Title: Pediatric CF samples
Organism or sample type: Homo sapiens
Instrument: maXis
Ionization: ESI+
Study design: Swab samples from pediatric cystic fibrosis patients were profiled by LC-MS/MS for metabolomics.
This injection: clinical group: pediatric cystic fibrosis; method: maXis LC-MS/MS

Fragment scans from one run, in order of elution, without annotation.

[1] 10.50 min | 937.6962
ion 99.093: 36, ion 117.108: 79, ion 149.075: 37, ion 331.271: 42, ion 395.083: 71,
ion 396.091: 43, ion 413.100: 89, ion 469.179: 60, ion 526.260: 67, ion 557.507: 50,
ion 767.530: 43, ion 838.646: 66, ion 905.199: 41, ion 905.719: 50, ion 934.704: 42,
ion 935.184: 57, ion 935.685: 312, ion 937.699: 999

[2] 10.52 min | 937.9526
ion 115.122: 42, ion 117.135: 29, ion 322.380: 35, ion 413.213: 66, ion 414.213: 94,
ion 526.399: 52, ion 557.655: 32, ion 772.816: 36, ion 773.302: 32, ion 773.800: 47,
ion 817.352: 30, ion 838.878: 51, ion 904.950: 101, ion 905.441: 50, ion 905.961: 45,
ion 935.471: 43, ion 935.951: 186, ion 937.955: 999

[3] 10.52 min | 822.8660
ion 133.149: 285, ion 149.156: 350, ion 177.183: 575, ion 184.154: 301, ion 221.230: 329,
ion 353.371: 239, ion 513.610: 785, ion 514.619: 300, ion 557.663: 568, ion 558.658: 336,
ion 794.842: 385, ion 795.335: 436, ion 795.839: 250, ion 814.862: 233, ion 818.355: 226,
ion 818.866: 999, ion 819.351: 525, ion 822.868: 792

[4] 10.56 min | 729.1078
ion 149.124: 94, ion 166.122: 142, ion 177.146: 57, ion 188.141: 130, ion 210.158: 100,
ion 232.176: 113, ion 249.163: 115, ion 254.193: 77, ion 293.199: 188, ion 502.375: 64,
ion 513.502: 355, ion 514.506: 175, ion 557.540: 181, ion 558.539: 92, ion 726.126: 252,
ion 726.627: 241, ion 727.132: 141, ion 729.106: 999

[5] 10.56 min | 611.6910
ion 121.125: 210, ion 135.143: 268, ion 139.137: 311, ion 149.161: 495, ion 151.178: 223,
ion 153.156: 205, ion 163.176: 212, ion 167.178: 151, ion 177.195: 222, ion 185.189: 176,
ion 247.292: 765, ion 248.296: 351, ion 265.308: 999, ion 266.313: 179, ion 311.358: 487,
ion 329.317: 374, ion 609.542: 381, ion 609.882: 475

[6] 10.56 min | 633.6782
ion 115.093: 16, ion 193.166: 17, ion 199.211: 27, ion 211.136: 39, ion 249.198: 15,
ion 260.174: 14, ion 283.322: 17, ion 291.346: 15, ion 298.169: 14, ion 323.323: 294,
ion 324.330: 82, ion 447.387: 16, ion 525.973: 15, ion 617.581: 42, ion 618.602: 15,
ion 631.581: 27, ion 631.654: 27, ion 633.676: 999

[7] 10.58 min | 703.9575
ion 133.082: 215, ion 149.093: 136, ion 166.086: 124, ion 177.109: 216, ion 188.100: 201,
ion 210.112: 185, ion 221.135: 114, ion 232.127: 126, ion 249.109: 353, ion 254.139: 162,
ion 293.136: 548, ion 513.391: 999, ion 514.394: 356, ion 557.419: 522, ion 558.422: 173,
ion 701.390: 87, ion 701.980: 146, ion 703.958: 263

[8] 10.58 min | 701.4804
ion 133.082: 342, ion 149.092: 207, ion 166.087: 86, ion 177.108: 267, ion 188.100: 151,
ion 210.112: 124, ion 221.135: 240, ion 232.126: 140, ion 249.109: 406, ion 283.174: 81,
ion 293.136: 544, ion 294.141: 109, ion 513.392: 999, ion 514.394: 316, ion 515.399: 77,
ion 557.418: 556, ion 558.422: 150, ion 701.484: 121

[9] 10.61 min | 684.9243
ion 149.093: 119, ion 166.086: 83, ion 177.109: 70, ion 188.099: 137, ion 210.113: 115,
ion 232.128: 128, ion 249.108: 225, ion 254.142: 76, ion 276.151: 70, ion 293.135: 286,
ion 294.139: 86, ion 513.392: 432, ion 514.396: 195, ion 557.416: 176, ion 681.567: 71,
ion 681.942: 183, ion 682.945: 102, ion 684.924: 999

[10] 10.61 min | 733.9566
ion 117.086: 484, ion 175.131: 446, ion 177.104: 167, ion 249.110: 351, ion 291.209: 193,
ion 293.137: 459, ion 335.211: 190, ion 510.250: 201, ion 513.387: 672, ion 514.385: 162,
ion 518.819: 186, ion 557.421: 728, ion 690.474: 165, ion 729.950: 999, ion 730.464: 914,
ion 730.960: 366, ion 731.541: 415, ion 733.946: 256

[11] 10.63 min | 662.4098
ion 149.092: 104, ion 166.087: 84, ion 188.100: 69, ion 249.108: 285, ion 250.110: 65,
ion 254.143: 77, ion 293.134: 296, ion 294.141: 86, ion 513.391: 389, ion 514.393: 132,
ion 557.421: 128, ion 611.329: 83, ion 613.339: 70, ion 655.352: 113, ion 657.364: 83,
ion 659.933: 67, ion 660.433: 79, ion 662.409: 999

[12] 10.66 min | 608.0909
ion 117.087: 301, ion 163.143: 167, ion 175.129: 349, ion 233.176: 213, ion 247.239: 614,
ion 265.248: 798, ion 283.262: 400, ion 311.292: 999, ion 329.241: 322, ion 331.206: 199,
ion 371.235: 150, ion 389.244: 514, ion 390.255: 177, ion 409.263: 190, ion 447.289: 573,
ion 467.306: 195, ion 505.330: 548, ion 563.373: 299

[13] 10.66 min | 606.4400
ion 99.076: 370, ion 117.088: 883, ion 157.119: 288, ion 175.130: 622, ion 186.117: 300,
ion 215.140: 350, ion 233.170: 779, ion 273.180: 269, ion 291.214: 370, ion 307.259: 543,
ion 329.244: 372, ion 389.250: 931, ion 409.272: 322, ion 447.292: 999, ion 448.293: 333,
ion 505.330: 747, ion 506.335: 240, ion 563.373: 603

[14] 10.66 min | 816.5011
ion 117.087: 233, ion 133.082: 94, ion 184.068: 84, ion 188.104: 86, ion 249.108: 121,
ion 337.100: 174, ion 499.335: 108, ion 500.335: 105, ion 513.387: 207, ion 557.410: 145,
ion 652.584: 194, ion 653.587: 127, ion 654.578: 110, ion 813.640: 346, ion 814.023: 464,
ion 814.520: 301, ion 814.642: 142, ion 816.499: 999

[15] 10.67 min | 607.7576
ion 115.070: 315, ion 117.086: 544, ion 157.119: 294, ion 175.130: 338, ion 186.118: 223,
ion 233.171: 405, ion 247.239: 552, ion 265.250: 813, ion 283.259: 260, ion 311.289: 999,
ion 313.201: 192, ion 329.241: 456, ion 331.210: 257, ion 389.248: 628, ion 447.291: 866,
ion 505.334: 411, ion 561.354: 240, ion 563.372: 325

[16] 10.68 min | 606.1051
ion 99.076: 245, ion 117.086: 706, ion 157.118: 423, ion 175.129: 899, ion 186.120: 450,
ion 233.170: 736, ion 291.213: 253, ion 307.258: 259, ion 329.245: 240, ion 365.135: 338,
ion 380.248: 496, ion 389.246: 613, ion 409.263: 250, ion 447.291: 999, ion 505.330: 749,
ion 506.332: 234, ion 563.374: 660, ion 603.440: 300

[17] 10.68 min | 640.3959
ion 133.082: 105, ion 149.091: 154, ion 166.086: 81, ion 210.112: 66, ion 232.128: 71,
ion 249.109: 352, ion 250.113: 96, ion 293.134: 302, ion 294.138: 135, ion 325.194: 182,
ion 337.102: 150, ion 513.391: 326, ion 514.397: 145, ion 557.415: 86, ion 611.322: 146,
ion 637.538: 145, ion 638.418: 82, ion 640.395: 999

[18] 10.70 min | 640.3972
ion 133.083: 134, ion 149.093: 216, ion 188.099: 86, ion 221.135: 78, ion 249.110: 264,
ion 283.164: 80, ion 293.136: 267, ion 325.196: 199, ion 337.105: 354, ion 513.394: 314,
ion 514.390: 92, ion 567.300: 96, ion 569.315: 111, ion 611.326: 159, ion 637.537: 201,
ion 638.428: 91, ion 638.535: 90, ion 640.399: 999

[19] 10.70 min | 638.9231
ion 133.081: 384, ion 149.094: 828, ion 166.086: 393, ion 177.108: 461, ion 210.114: 249,
ion 221.138: 281, ion 249.112: 944, ion 250.114: 247, ion 283.170: 405, ion 293.136: 727,
ion 325.195: 540, ion 337.100: 727, ion 513.394: 846, ion 514.400: 287, ion 557.418: 324,
ion 558.422: 266, ion 611.325: 538, ion 635.542: 999

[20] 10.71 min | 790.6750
ion 117.086: 51, ion 133.082: 53, ion 177.106: 59, ion 184.070: 504, ion 185.077: 57,
ion 239.151: 29, ion 258.155: 26, ion 293.134: 58, ion 294.135: 35, ion 309.278: 999,
ion 310.280: 229, ion 311.280: 45, ion 327.200: 28, ion 446.232: 27, ion 513.393: 55,
ion 787.607: 38, ion 788.621: 56, ion 790.671: 140

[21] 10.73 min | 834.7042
ion 133.080: 43, ion 158.957: 65, ion 175.133: 121, ion 177.107: 74, ion 183.206: 57,
ion 210.119: 57, ion 221.146: 51, ion 233.168: 72, ion 309.278: 999, ion 310.279: 213,
ion 311.279: 53, ion 369.250: 45, ion 513.394: 50, ion 525.352: 59, ion 557.409: 44,
ion 831.657: 52, ion 832.678: 48, ion 834.710: 175

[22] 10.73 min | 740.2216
ion 115.071: 496, ion 117.086: 757, ion 157.119: 548, ion 175.130: 802, ion 233.171: 999,
ion 273.183: 408, ion 291.215: 453, ion 306.277: 446, ion 447.289: 605, ion 505.331: 325,
ion 506.344: 264, ion 562.525: 200, ion 563.371: 292, ion 621.413: 387, ion 679.473: 285,
ion 737.494: 536, ion 737.561: 232, ion 738.508: 242

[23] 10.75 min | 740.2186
ion 117.087: 584, ion 157.120: 395, ion 175.129: 999, ion 233.173: 992, ion 244.163: 340,
ion 273.186: 256, ion 291.215: 436, ion 306.272: 308, ion 438.288: 216, ion 447.296: 334,
ion 467.307: 255, ion 505.327: 390, ion 544.509: 367, ion 562.522: 478, ion 563.370: 222,
ion 621.411: 278, ion 724.564: 408, ion 737.507: 244

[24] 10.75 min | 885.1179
ion 99.077: 254, ion 115.071: 292, ion 117.086: 612, ion 157.119: 603, ion 175.128: 565,
ion 200.117: 288, ion 203.127: 392, ion 227.198: 437, ion 229.146: 409, ion 233.169: 556,
ion 291.214: 858, ion 309.231: 370, ion 349.272: 410, ion 417.260: 269, ion 882.644: 489,
ion 883.045: 255, ion 883.141: 307, ion 885.114: 999

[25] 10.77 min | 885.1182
ion 117.088: 321, ion 118.090: 220, ion 157.117: 403, ion 175.130: 719, ion 191.127: 150,
ion 200.114: 292, ion 203.127: 213, ion 206.136: 208, ion 233.173: 487, ion 279.179: 239,
ion 302.203: 153, ion 349.256: 161, ion 881.634: 213, ion 882.559: 191, ion 882.648: 515,
ion 883.138: 370, ion 883.581: 174, ion 885.121: 999

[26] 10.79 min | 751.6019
ion 97.057: 17, ion 133.082: 20, ion 159.111: 20, ion 184.074: 37, ion 309.275: 108,
ion 310.282: 80, ion 311.293: 38, ion 312.301: 40, ion 413.299: 16, ion 466.321: 25,
ion 598.904: 17, ion 737.503: 21, ion 748.501: 24, ion 748.578: 19, ion 749.506: 29,
ion 749.568: 24, ion 749.946: 24, ion 751.604: 999

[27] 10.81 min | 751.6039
ion 89.053: 17, ion 135.116: 27, ion 184.072: 59, ion 227.199: 18, ion 309.276: 94,
ion 310.284: 37, ion 311.286: 67, ion 327.223: 16, ion 337.264: 22, ion 366.145: 17,
ion 415.316: 18, ion 438.301: 19, ion 446.237: 20, ion 716.481: 24, ion 749.447: 22,
ion 749.590: 37, ion 749.655: 38, ion 751.604: 999

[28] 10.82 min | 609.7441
ion 117.088: 148, ion 157.120: 112, ion 175.127: 180, ion 233.172: 177, ion 247.237: 210,
ion 265.248: 365, ion 283.262: 199, ion 311.293: 433, ion 327.227: 204, ion 328.232: 100,
ion 329.242: 313, ion 389.248: 400, ion 438.282: 103, ion 438.783: 109, ion 447.290: 245,
ion 505.333: 227, ion 563.376: 241, ion 609.744: 999

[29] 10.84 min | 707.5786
ion 175.164: 26, ion 177.113: 42, ion 184.071: 64, ion 239.146: 40, ion 309.277: 47,
ion 310.278: 76, ion 311.290: 108, ion 312.292: 29, ion 337.105: 39, ion 365.097: 27,
ion 365.136: 999, ion 366.137: 241, ion 366.174: 31, ion 641.509: 60, ion 703.523: 26,
ion 705.516: 39, ion 705.556: 39, ion 707.578: 795

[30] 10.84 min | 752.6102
ion 91.089: 31, ion 133.087: 29, ion 137.129: 38, ion 164.146: 29, ion 184.070: 69,
ion 209.149: 42, ion 227.197: 55, ion 229.191: 54, ion 309.281: 64, ion 311.286: 83,
ion 312.289: 50, ion 407.250: 32, ion 411.355: 29, ion 471.300: 33, ion 749.670: 36,
ion 750.456: 76, ion 750.981: 63, ion 752.608: 999

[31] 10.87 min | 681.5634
ion 149.093: 28, ion 157.119: 20, ion 174.090: 22, ion 267.121: 24, ion 283.261: 21,
ion 284.267: 22, ion 337.103: 424, ion 338.107: 152, ion 365.135: 999, ion 365.314: 21,
ion 366.139: 252, ion 367.147: 32, ion 679.487: 41, ion 679.552: 118, ion 681.563: 631

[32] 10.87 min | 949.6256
ion 133.077: 60, ion 189.074: 74, ion 255.226: 61, ion 283.258: 75, ion 309.274: 68,
ion 311.288: 66, ion 323.257: 89, ion 365.138: 165, ion 366.134: 72, ion 445.236: 79,
ion 513.402: 78, ion 558.403: 111, ion 945.678: 124, ion 946.081: 62, ion 946.651: 98,
ion 947.610: 73, ion 948.101: 85, ion 949.620: 999

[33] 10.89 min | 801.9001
ion 117.086: 325, ion 175.130: 607, ion 215.159: 204, ion 233.173: 999, ion 273.184: 240,
ion 291.212: 244, ion 307.262: 181, ion 309.223: 169, ion 389.258: 197, ion 409.262: 226,
ion 447.289: 303, ion 467.300: 278, ion 505.335: 269, ion 563.380: 250, ion 621.419: 306,
ion 679.453: 242, ion 795.558: 260, ion 798.639: 189

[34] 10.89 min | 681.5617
ion 283.259: 20, ion 284.266: 21, ion 337.102: 516, ion 338.104: 80, ion 365.134: 999,
ion 366.136: 297, ion 367.140: 67, ion 445.232: 37, ion 615.496: 40, ion 615.523: 31,
ion 679.542: 50, ion 681.561: 394

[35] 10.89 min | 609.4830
ion 117.088: 411, ion 247.240: 181, ion 265.250: 999, ion 283.254: 325, ion 311.295: 711,
ion 327.229: 666, ion 328.232: 217, ion 329.242: 658, ion 337.099: 250, ion 389.248: 392,
ion 429.281: 161, ion 438.288: 227, ion 447.289: 509, ion 505.333: 411, ion 506.342: 162,
ion 525.345: 177, ion 607.467: 354, ion 607.530: 163

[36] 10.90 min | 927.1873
ion 99.076: 392, ion 115.070: 623, ion 117.087: 692, ion 157.117: 610, ion 175.130: 999,
ion 186.120: 693, ion 215.144: 509, ion 233.173: 929, ion 244.164: 671, ion 273.184: 620,
ion 291.216: 405, ion 337.102: 306, ion 349.253: 378, ion 447.294: 335, ion 563.371: 397,
ion 621.416: 360, ion 925.677: 329, ion 927.179: 889

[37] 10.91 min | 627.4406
ion 115.066: 287, ion 117.087: 267, ion 175.129: 407, ion 186.122: 259, ion 233.073: 397,
ion 233.174: 480, ion 244.164: 255, ion 265.251: 342, ion 311.291: 417, ion 325.196: 537,
ion 389.248: 276, ion 438.789: 320, ion 447.290: 999, ion 448.299: 255, ion 503.304: 302,
ion 505.328: 290, ion 563.373: 481, ion 625.478: 500

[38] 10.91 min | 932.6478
ion 117.087: 142, ion 157.118: 218, ion 206.136: 248, ion 215.144: 142, ion 233.174: 149,
ion 244.164: 148, ion 273.185: 183, ion 302.204: 226, ion 563.370: 183, ion 621.416: 233,
ion 737.503: 220, ion 795.532: 173, ion 928.726: 152, ion 929.162: 493, ion 929.663: 999,
ion 930.168: 756, ion 930.653: 385, ion 932.647: 669

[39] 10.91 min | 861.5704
ion 121.107: 34, ion 186.118: 53, ion 233.098: 66, ion 279.236: 34, ion 283.258: 133,
ion 284.259: 36, ion 307.254: 36, ion 389.247: 53, ion 545.363: 41, ion 545.411: 73,
ion 547.414: 37, ion 581.421: 34, ion 621.438: 37, ion 758.528: 38, ion 795.626: 38,
ion 803.214: 34, ion 857.659: 43, ion 861.568: 999

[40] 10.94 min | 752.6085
ion 184.070: 64, ion 186.065: 56, ion 227.197: 301, ion 228.200: 59, ion 301.183: 44,
ion 310.278: 71, ion 311.282: 75, ion 312.296: 53, ion 469.290: 74, ion 482.817: 52,
ion 625.467: 56, ion 749.508: 43, ion 749.551: 60, ion 749.590: 49, ion 749.624: 47,
ion 749.947: 48, ion 750.596: 45, ion 752.606: 999

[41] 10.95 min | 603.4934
ion 125.089: 13, ion 241.195: 12, ion 267.136: 12, ion 309.276: 20, ion 317.175: 47,
ion 319.185: 236, ion 319.219: 45, ion 320.185: 49, ion 321.240: 75, ion 322.240: 21,
ion 323.254: 308, ion 324.256: 30, ion 365.134: 92, ion 389.249: 14, ion 439.279: 12,
ion 601.436: 32, ion 601.479: 26, ion 603.494: 999

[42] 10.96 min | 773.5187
ion 175.146: 39, ion 184.067: 145, ion 309.276: 64, ion 315.180: 34, ion 329.136: 33,
ion 337.102: 46, ion 603.497: 105, ion 604.500: 37, ion 606.468: 33, ion 626.479: 37,
ion 627.469: 33, ion 702.603: 47, ion 707.582: 37, ion 769.612: 167, ion 770.606: 111,
ion 771.583: 124, ion 771.626: 137, ion 773.517: 999

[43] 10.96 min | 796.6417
ion 117.089: 217, ion 157.120: 147, ion 175.127: 352, ion 227.197: 999, ion 228.198: 144,
ion 233.173: 218, ion 291.212: 176, ion 309.270: 94, ion 365.138: 190, ion 389.248: 98,
ion 447.291: 173, ion 505.332: 113, ion 563.373: 231, ion 621.429: 95, ion 679.454: 100,
ion 679.487: 106, ion 737.507: 152, ion 796.635: 704

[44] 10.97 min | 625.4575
ion 115.073: 285, ion 117.087: 621, ion 157.116: 235, ion 175.131: 843, ion 186.121: 311,
ion 233.171: 577, ion 291.215: 517, ion 331.209: 251, ion 343.221: 229, ion 345.236: 397,
ion 380.240: 239, ion 389.250: 559, ion 438.288: 310, ion 447.292: 999, ion 448.298: 284,
ion 505.332: 872, ion 563.382: 575, ion 621.418: 855

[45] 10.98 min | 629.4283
ion 117.086: 385, ion 175.129: 436, ion 233.172: 327, ion 283.260: 652, ion 311.288: 349,
ion 312.296: 309, ion 313.195: 449, ion 325.195: 278, ion 389.247: 406, ion 438.284: 406,
ion 447.288: 714, ion 467.303: 324, ion 505.334: 350, ion 563.376: 711, ion 621.416: 623,
ion 626.478: 621, ion 627.481: 433, ion 629.433: 999

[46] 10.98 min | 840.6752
ion 115.069: 99, ion 117.086: 103, ion 157.118: 86, ion 173.112: 70, ion 175.130: 63,
ion 227.199: 199, ion 233.171: 225, ion 273.194: 76, ion 283.251: 77, ion 291.215: 66,
ion 343.245: 92, ion 505.342: 60, ion 554.375: 85, ion 563.373: 74, ion 621.422: 59,
ion 682.634: 221, ion 838.644: 77, ion 840.669: 999

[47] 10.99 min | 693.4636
ion 95.082: 84, ion 107.079: 72, ion 143.100: 71, ion 145.095: 77, ion 188.155: 62,
ion 199.129: 61, ion 255.057: 61, ion 281.250: 58, ion 343.225: 229, ion 345.237: 445,
ion 413.286: 53, ion 463.198: 53, ion 625.477: 999, ion 626.478: 391, ion 627.471: 121,
ion 690.518: 71, ion 690.573: 58, ion 691.498: 76

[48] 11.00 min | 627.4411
ion 115.072: 136, ion 117.087: 305, ion 157.118: 167, ion 175.131: 222, ion 215.142: 164,
ion 233.173: 292, ion 302.206: 116, ion 343.220: 116, ion 345.233: 109, ion 389.252: 204,
ion 438.282: 137, ion 445.280: 111, ion 447.291: 377, ion 448.299: 105, ion 505.331: 438,
ion 563.374: 371, ion 621.419: 219, ion 625.476: 999

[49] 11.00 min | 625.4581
ion 115.072: 263, ion 117.087: 599, ion 157.120: 371, ion 175.130: 688, ion 215.141: 193,
ion 233.172: 630, ion 291.218: 337, ion 313.194: 212, ion 343.220: 331, ion 371.236: 201,
ion 389.249: 285, ion 390.250: 190, ion 447.292: 999, ion 448.295: 253, ion 505.334: 577,
ion 506.338: 261, ion 563.379: 473, ion 621.417: 551

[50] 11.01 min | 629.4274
ion 117.086: 432, ion 186.121: 331, ion 233.172: 460, ion 283.262: 625, ion 311.294: 523,
ion 371.241: 339, ion 389.250: 796, ion 409.269: 463, ion 447.292: 905, ion 467.304: 466,
ion 505.333: 531, ion 563.379: 552, ion 564.380: 353, ion 621.419: 743, ion 622.420: 405,
ion 626.482: 634, ion 627.493: 383, ion 629.429: 999

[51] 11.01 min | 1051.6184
ion 144.070: 38, ion 178.109: 40, ion 309.257: 31, ion 453.033: 64, ion 471.042: 33,
ion 472.053: 32, ion 489.041: 37, ion 509.092: 65, ion 511.366: 35, ion 527.110: 41,
ion 625.483: 64, ion 640.226: 88, ion 641.216: 37, ion 826.410: 32, ion 970.631: 35,
ion 1048.756: 37, ion 1049.592: 250, ion 1051.616: 999

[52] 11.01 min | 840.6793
ion 117.085: 147, ion 157.123: 107, ion 163.109: 98, ion 175.130: 215, ion 227.196: 405,
ion 228.205: 96, ion 233.171: 281, ion 251.181: 131, ion 291.216: 150, ion 409.267: 102,
ion 525.386: 97, ion 621.408: 84, ion 664.631: 103, ion 679.478: 83, ion 682.645: 302,
ion 837.704: 85, ion 839.039: 134, ion 840.674: 999

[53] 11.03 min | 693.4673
ion 145.096: 99, ion 182.156: 74, ion 191.101: 115, ion 269.189: 79, ion 283.257: 110,
ion 318.869: 73, ion 325.211: 107, ion 343.226: 339, ion 344.224: 151, ion 345.235: 194,
ion 355.276: 79, ion 625.479: 999, ion 626.476: 530, ion 627.484: 139, ion 629.451: 88,
ion 690.512: 83, ion 691.408: 84, ion 691.514: 74

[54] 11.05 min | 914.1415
ion 117.087: 493, ion 157.119: 368, ion 175.129: 819, ion 215.159: 511, ion 229.140: 273,
ion 233.173: 748, ion 234.181: 257, ion 258.162: 251, ion 273.201: 220, ion 291.220: 276,
ion 299.723: 302, ion 523.387: 260, ion 621.410: 221, ion 657.484: 255, ion 911.669: 999,
ion 911.741: 239, ion 912.166: 436, ion 914.137: 839

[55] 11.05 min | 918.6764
ion 87.039: 367, ion 115.067: 244, ion 117.085: 380, ion 157.117: 408, ion 159.137: 302,
ion 175.130: 585, ion 233.172: 674, ion 234.175: 186, ion 291.221: 278, ion 349.252: 396,
ion 407.294: 208, ion 505.335: 286, ion 563.379: 220, ion 621.418: 177, ion 914.623: 179,
ion 915.148: 403, ion 916.631: 999, ion 917.134: 810

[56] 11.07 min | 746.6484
ion 309.276: 999, ion 310.279: 214, ion 311.288: 42, ion 327.914: 46, ion 389.248: 76,
ion 409.258: 49, ion 438.286: 73, ion 447.294: 62, ion 467.304: 77, ion 467.812: 48,
ion 496.333: 79, ion 496.831: 72, ion 526.352: 38, ion 676.582: 41, ion 679.459: 52,
ion 737.493: 35, ion 744.840: 136, ion 746.645: 57

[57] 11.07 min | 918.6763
ion 101.093: 253, ion 117.087: 802, ion 157.117: 568, ion 175.128: 623, ion 233.168: 757,
ion 273.187: 267, ion 291.210: 263, ion 349.253: 238, ion 389.245: 237, ion 407.302: 308,
ion 444.833: 233, ion 621.417: 294, ion 737.498: 234, ion 914.634: 433, ion 915.148: 567,
ion 916.626: 999, ion 916.732: 297, ion 917.122: 721

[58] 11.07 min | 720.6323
ion 184.075: 48, ion 211.143: 55, ion 215.170: 43, ion 227.235: 43, ion 239.145: 62,
ion 263.234: 41, ion 283.259: 999, ion 284.265: 244, ion 307.256: 380, ion 308.269: 58,
ion 309.271: 37, ion 337.101: 45, ion 411.354: 66, ion 437.298: 47, ion 647.568: 74,
ion 648.579: 48, ion 718.528: 42, ion 718.594: 39

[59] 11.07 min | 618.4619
ion 115.069: 222, ion 117.090: 164, ion 158.124: 137, ion 175.131: 126, ion 206.136: 224,
ion 233.172: 243, ion 244.158: 123, ion 389.254: 161, ion 395.364: 325, ion 396.367: 131,
ion 447.293: 414, ion 503.316: 154, ion 505.339: 164, ion 551.408: 161, ion 615.442: 219,
ion 615.527: 999, ion 616.464: 276, ion 616.534: 459

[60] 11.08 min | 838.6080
ion 117.087: 463, ion 157.121: 496, ion 158.962: 347, ion 175.128: 312, ion 186.119: 436,
ion 215.164: 343, ion 227.197: 991, ion 228.205: 298, ion 233.172: 999, ion 234.178: 596,
ion 291.220: 318, ion 415.820: 352, ion 465.330: 325, ion 505.335: 482, ion 835.573: 329,
ion 835.709: 579, ion 836.620: 651, ion 838.616: 405
